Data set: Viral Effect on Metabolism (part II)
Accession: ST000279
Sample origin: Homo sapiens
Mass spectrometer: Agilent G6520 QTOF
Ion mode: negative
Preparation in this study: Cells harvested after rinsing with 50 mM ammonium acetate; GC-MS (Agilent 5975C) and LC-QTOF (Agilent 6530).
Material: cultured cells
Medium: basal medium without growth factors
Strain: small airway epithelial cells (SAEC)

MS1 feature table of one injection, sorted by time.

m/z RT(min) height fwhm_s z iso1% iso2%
220.068 15.54 2.1e3 35 - - -
145.016 15.55 5.1e3 20 - - -
289.039 15.55 4.3e3 17 - - -
463.294 15.55 3.4e3 71 - - -
120.037 15.55 3.0e3 15 - - -
156.959 15.55 2.8e3 7 - - -
186.978 15.55 1.9e3 63 - - -
232.925 15.57 3.4e3 38 - - -
271.029 15.57 3.2e3 17 - - -
319.046 15.57 2.5e3 13 - - -
666.012 15.57 2.3e3 11 - - -
289.122 15.57 1.7e3 6 - - -
644.030 15.59 5.1e3 11 - - -
302.536 15.59 5.1e3 11 - - -
650.038 15.59 3.3e3 12 - - -
563.069 15.59 2.6e3 11 - - -
260.030 15.59 2.2e3 13 - - -
280.986 15.60 3.6e3 130 - - -
225.079 15.60 2.5e3 8 - - -
138.984 15.62 4.4e3 11 - - -
287.034 15.62 2.0e3 10 - - -
78.962 15.62 1.9e3 11 - - -
193.985 15.64 2.5e3 13 - - -
186.983 15.64 1.9e3 12 - - -
174.959 15.65 4.2e3 13 - - -
171.067 15.65 3.1e3 15 - - -
344.995 15.65 2.0e3 17 - - -
264.043 15.67 3.5e3 11 - - -
417.265 15.67 2.0e3 9 - - -
583.355 15.67 1.8e3 29 - - -
101.025 15.67 1.7e3 17 - - -
535.037 15.69 3.1e3 10 - - -
363.011 15.69 2.1e3 10 - - -
118.945 15.70 4.7e3 11 - - -
282.022 15.70 3.6e3 10 - - -
384.991 15.70 2.2e3 10 - - -
195.038 15.70 1.9e3 20 - - -
609.012 15.72 4.2e3 10 1 21 -
522.043 15.72 2.2e3 11 - - -
134.920 15.72 1.9e3 8 - - -
